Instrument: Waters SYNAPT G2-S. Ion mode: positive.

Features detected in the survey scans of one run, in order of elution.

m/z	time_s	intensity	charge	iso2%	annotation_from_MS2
829.560	851	1.3e3	-	-
721.561	851	1.3e3	-	-
731.578	851	1.1e3	-	-
915.666	851	1.1e3	-	-
884.587	851	9.8e2	1	-
879.668	851	9.4e2	-	-
791.529	851	9.3e2	-	-
806.560	851	8.2e2	-	-
383.330	853	5.3e4	-	-	C27H43O+
731.500	853	2.3e4	-	-
733.512	853	1.0e4	-	-
857.589	853	3.9e3	-	-
787.548	853	3.3e3	-	-
954.652	853	3.1e3	-	-
971.656	853	2.9e3	-	-
775.549	853	2.2e3	1	-
983.688	853	2.0e3	-	-
785.531	853	1.9e3	-	-
774.531	853	1.8e3	-	-
899.692	853	1.7e3	-	-
536.165	853	1.7e3	-	-
719.543	853	1.6e3	-	-
182.190	853	1.5e3	-	-
803.539	853	1.5e3	-	-
771.517	853	1.5e3	-	-
619.544	853	1.4e3	-	-
338.341	853	1.4e3	-	-
941.651	853	1.2e3	-	-
806.649	853	1.2e3	-	-
827.574	853	1.1e3	-	-
927.721	853	1.1e3	-	-
745.500	853	1.1e3	-	-
763.549	853	1.1e3	-	-
841.572	853	9.1e2	-	-
613.479	853	8.9e2	-	-
813.529	853	8.6e2	-	-
391.341	853	8.4e2	-	-
839.543	853	7.8e2	-	-
869.638	853	7.1e2	-	-
604.537	855	3.9e3	-	-
658.609	855	2.9e3	1	-
867.575	855	2.7e3	-	-
869.591	855	2.2e3	-	-
789.566	855	2.2e3	-	-
983.706	855	2.0e3	1	-
802.570	855	1.9e3	1	-
859.603	855	1.3e3	-	-
883.609	855	1.3e3	-	-
749.511	855	1.2e3	-	-
743.539	855	1.2e3	-	-
997.683	855	1.1e3	-	-
642.527	855	1.1e3	-	-
505.351	855	1.1e3	-	-
961.711	855	1.0e3	-	-
587.466	855	9.7e2	-	-
679.468	855	9.1e2	-	-
745.558	855	8.6e2	-	-
751.527	855	8.3e2	-	-
577.444	855	8.1e2	-	-
641.513	855	7.9e2	-	-
778.573	855	7.7e2	-	-
660.566	855	7.4e2	-	-
741.529	855	7.2e2	-	-
599.503	855	6.9e2	-	-
799.548	857	4.4e3	1	-
659.499	857	3.9e3	1	-
659.535	857	2.4e3	-	-
979.662	857	1.9e3	1	97
815.544	857	1.6e3	-	-
805.558	857	1.6e3	-	-
759.516	857	1.6e3	-	-
997.666	857	1.5e3	-	-
661.510	857	1.3e3	-	-
915.681	857	1.1e3	-	-
827.541	857	9.7e2	-	-
901.613	857	8.7e2	-	-
884.664	857	8.5e2	-	-
708.561	857	8.4e2	-	-
617.511	861	1.6e4	1	15
732.503	861	1.1e4	-	-
643.527	861	5.2e3	1	29
969.642	861	2.8e3	-	-
719.556	861	2.0e3	-	-
737.568	861	8.3e2	-	-
715.526	863	2.1e4	1	-
734.517	863	4.4e3	-	-
783.571	863	3.3e3	-	-
773.532	863	3.3e3	-	-
937.671	863	2.9e3	-	-
817.556	863	2.6e3	-	-
929.647	863	2.6e3	-	-
791.592	863	2.1e3	-	-
972.659	863	1.9e3	-	-
717.538	865	7.7e3	1	-
957.678	865	5.7e3	1	-
939.684	865	3.8e3	1	-
837.679	865	2.3e3	-	-
960.694	865	2.2e3	-	-
771.571	865	1.9e3	1	-
953.438	867	2.2e4	-	-
